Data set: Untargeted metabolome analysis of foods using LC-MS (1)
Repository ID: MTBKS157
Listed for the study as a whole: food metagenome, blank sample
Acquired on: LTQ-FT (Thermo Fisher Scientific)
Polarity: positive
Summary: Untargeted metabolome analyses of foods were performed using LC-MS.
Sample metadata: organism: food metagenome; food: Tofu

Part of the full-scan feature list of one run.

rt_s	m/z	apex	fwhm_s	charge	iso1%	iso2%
3376	929.512	5.8e5	21	1	45	13
3376	633.292	5.7e5	14	1	32	5
3380	1162.581	1.8e5	13	2	120	-
3382	975.514	3.0e6	19	1	51	16
3382	698.324	1.7e6	19	2	72	-
3382	1395.646	1.2e6	15	1	93	27
3382	1396.149	6.6e5	13	2	167	-
3382	421.134	1.4e5	19	1	21	-
3384	1107.515	1.4e6	17	1	56	17
3384	1107.560	2.2e5	24	1	53	21
3384	554.764	1.2e5	17	1	10	-
3391	719.330	9.4e5	13	2	63	-
3395	1017.528	3.5e5	16	1	51	13
3400	973.502	2.3e5	22	1	46	-
3411	957.503	8.2e5	15	1	46	-
3413	975.512	1.3e6	17	1	47	13
3413	727.844	1.2e5	15	2	72	-
3415	1437.659	1.5e5	15	1	91	31
3421	285.076	2.1e5	17	1	14	-
3423	813.462	6.8e5	17	1	42	9
3428	959.519	1.0e6	17	1	45	13
3428	690.327	5.0e5	19	2	69	-
3428	1379.652	1.9e5	17	1	85	30
3447	616.308	1.1e6	15	2	65	-
3447	1105.501	3.8e5	15	1	59	18
3449	1231.612	5.2e5	18	1	64	18
3449	1085.557	1.2e5	14	2	111	-
3456	975.514	1.3e6	34	1	48	13
3465	1086.547	2.2e5	14	2	122	-
3470	957.504	7.2e6	18	1	52	14
3470	1335.632	1.4e5	20	2	132	-
3472	1437.661	6.5e5	16	1	81	29
3472	1188.580	2.9e5	14	2	127	-
3472	1438.165	1.3e5	11	1	50	8
3474	463.145	1.1e5	11	-	-	-
3479	783.455	1.1e5	18	1	41	7
3485	646.301	3.6e5	15	2	62	-
3488	945.505	5.5e5	17	1	50	12
3488	1233.593	5.4e5	19	1	64	19
3488	813.463	4.8e5	17	1	40	8
3488	1234.098	1.1e5	15	1	38	7
3490	501.139	1.7e5	15	1	25	2
3496	871.469	3.2e5	15	1	43	11
3501	929.512	1.3e5	15	1	43	14
3505	1201.604	1.3e5	15	1	60	20
3516	915.496	1.6e5	16	1	50	13
3518	959.519	5.8e5	40	1	47	12
3525	1059.537	3.6e5	18	1	49	16
3534	617.405	1.3e5	16	1	33	6
3540	915.496	1.6e5	15	1	48	13
3540	1203.583	1.2e5	15	1	62	20
3540	783.453	1.2e5	15	1	36	10
3543	1085.554	4.4e5	15	1	56	17
3549	813.461	1.7e6	18	1	41	9
3549	1233.587	7.6e5	18	1	73	18
3549	1234.097	2.5e5	18	2	221	-
3551	617.298	6.6e5	18	2	64	-
3551	1234.075	1.8e5	13	1	40	-
3551	945.508	1.8e5	18	1	47	15
3556	927.494	1.0e6	17	1	47	11
3556	1071.541	1.7e5	15	2	120	-
3576	973.498	7.1e5	14	1	45	-
3583	727.845	2.2e5	37	2	77	-
3585	1437.550	6.3e5	26	1	83	-
3585	504.171	1.6e5	16	1	30	-
3585	1446.172	1.4e5	28	-	-	-
3585	1447.677	1.1e5	28	-	-	-
3589	975.513	3.2e6	33	1	48	14
3589	1108.564	4.4e5	33	-	-	-
3589	1276.103	1.5e5	24	2	115	-
3592	1438.155	4.9e6	22	2	142	-
3592	1437.910	4.1e5	15	2	178	-
3592	1275.601	2.4e5	22	1	73	27
3592	331.102	1.9e5	17	1	14	-
3592	843.093	1.1e5	22	-	-	-
3594	1437.654	5.9e6	22	1	118	39
3594	1439.556	1.4e5	24	1	24	-
3596	1107.560	7.7e5	33	-	-	-
3596	1438.051	3.6e5	26	1	41	8
3596	504.172	1.8e5	22	-	-	-
3596	1109.568	1.6e5	33	-	-	-
3596	976.471	1.1e5	28	1	34	10
3598	1446.673	2.1e5	28	2	87	-
3598	331.103	1.7e5	17	-	-	-
3600	719.832	8.2e5	33	1	14	2
3600	720.335	3.5e5	33	1	7	-
3604	1320.623	1.9e5	15	2	143	-
3606	973.504	2.8e5	15	1	51	-
3609	783.454	2.2e5	15	1	42	14
3609	1203.584	1.3e5	13	1	67	24
3611	811.449	2.1e5	18	1	44	-
3644	959.518	1.8e6	26	1	46	12
3644	1421.661	1.8e6	17	1	103	37
3644	1422.163	1.4e6	17	2	132	-
3644	711.333	6.4e5	21	2	66	-
3644	1091.565	4.9e5	26	1	55	20
3646	719.847	1.6e5	26	2	75	-
3646	504.172	1.2e5	21	1	23	-
3646	1275.604	1.1e5	12	1	68	24
3646	959.474	1.1e5	21	1	46	14
3648	1414.657	3.0e5	14	2	151	-
3648	1407.649	1.3e5	16	1	94	35
3650	631.277	3.6e5	17	1	32	6
3652	945.508	1.8e5	21	1	51	18
3652	1252.602	1.4e5	13	2	152	-
3656	1083.538	5.1e5	17	1	54	18
3667	957.503	9.3e5	15	1	47	-
3667	813.463	3.9e5	17	1	39	9
3670	1275.603	4.0e5	15	1	67	21
3676	1045.520	4.0e5	15	1	49	14
3678	973.502	1.6e5	17	1	49	-
3685	687.321	2.4e5	15	2	66	-
3700	1083.537	1.8e5	20	1	57	-
3704	957.505	2.6e5	18	1	51	-
3709	1085.552	2.7e5	15	1	57	17
3722	929.509	7.0e5	19	1	46	14
3722	696.327	2.3e5	19	2	73	-
3722	783.453	1.9e5	17	1	36	9
3722	1061.554	1.4e5	17	1	57	19
3724	1391.645	1.9e5	19	1	100	27
3724	1392.145	1.6e5	15	2	123	-
3746	1029.524	4.7e6	18	1	57	14
3755	973.501	3.8e5	17	1	48	13
3757	1101.547	4.2e5	26	1	51	15
3763	957.508	1.6e5	31	1	49	15
3772	271.060	9.9e5	17	1	12	1
3783	271.060	2.7e5	8	-	-	-
3785	1277.073	2.7e5	8	2	83	-
3785	331.103	1.3e5	26	1	14	-
3787	1275.600	3.6e6	24	1	89	27
3787	813.462	3.3e6	21	1	44	10
3787	1276.103	2.6e6	21	2	124	-
3787	1275.519	5.7e5	17	1	76	20
3787	1276.021	3.5e5	17	2	122	-
3787	955.493	2.8e5	21	1	55	22
3787	504.172	1.3e5	24	1	22	-
3789	638.807	3.3e5	26	2	44	-
3792	945.507	7.2e5	28	1	47	15
3794	646.818	1.1e5	30	2	74	-
3820	899.465	2.6e5	17	1	45	12
3822	957.503	8.4e5	15	1	47	-
3831	941.508	2.0e6	16	1	46	13
3836	999.517	8.1e5	15	1	50	13
3838	1122.562	1.2e5	13	2	104	-
3842	915.500	2.4e5	19	1	49	13
3844	1245.595	2.0e6	16	1	78	22
3844	783.454	1.2e6	19	1	43	9
3844	1246.099	8.1e5	13	2	190	-
3846	623.803	1.4e5	19	2	38	-
3851	959.520	2.9e7	19	1	53	16
3853	959.476	7.5e5	19	1	55	19
3859	1058.447	1.1e5	12	1	73	23
3871	1029.529	2.5e5	13	1	50	14
3889	925.481	1.8e5	17	1	49	16
3895	1073.554	2.1e5	15	1	45	14
3900	883.471	3.3e5	15	1	45	11
3902	1057.559	1.4e6	20	1	54	16
3902	1029.532	1.1e5	18	-	-	-
3916	929.515	1.2e6	17	1	48	15
3916	635.418	5.1e5	19	1	34	7
3916	617.408	3.6e5	21	1	35	7
3916	781.478	3.1e5	21	1	40	-
3916	925.522	2.3e5	19	1	50	15
3916	599.397	2.1e5	19	1	32	7
3938	943.526	8.8e7	24	1	49	13
3938	797.477	1.6e6	21	1	44	11
3938	942.523	2.2e5	24	-	-	-
3940	943.439	1.1e6	24	1	51	21
3940	1089.601	3.3e5	24	1	58	22
3940	188.713	1.2e5	24	-	-	-
3961	929.516	3.8e5	18	1	49	12
3961	911.506	2.0e5	14	1	48	10
3969	1013.531	2.4e6	17	1	51	15
4007	899.500	2.6e5	15	1	44	12
4020	1027.548	3.0e5	18	1	54	12
4023	957.503	3.4e6	16	1	52	14
4032	1029.523	1.4e6	16	1	50	14
4057	914.480	1.0e6	22	1	24	5
4057	441.374	3.0e5	22	1	27	-
4059	635.417	1.2e6	22	1	37	6
4059	617.406	9.5e5	22	1	36	6
4059	605.443	4.6e5	22	1	37	7
4059	599.396	4.4e5	22	1	36	8
4059	895.509	3.9e5	26	1	47	15
4059	737.487	3.7e5	22	1	41	10
4059	1059.581	2.6e5	20	1	54	21
4059	423.363	1.6e5	22	1	38	5
4061	913.512	3.2e7	22	1	49	15
4061	767.460	2.2e6	20	1	40	9
4061	781.477	7.5e5	24	1	45	11
4063	913.478	2.0e6	22	-	-	-
4090	1029.527	8.1e5	18	1	53	15
4097	983.524	3.2e5	15	1	51	15
4107	941.511	1.9e7	17	1	51	16
4109	795.458	1.4e5	17	1	42	-
4113	1085.556	1.3e7	19	1	61	20
4120	797.439	9.1e5	19	1	62	14
4122	797.468	2.8e7	20	1	47	13
4126	798.452	3.6e5	17	-	-	-
4126	779.463	1.2e5	15	1	45	11
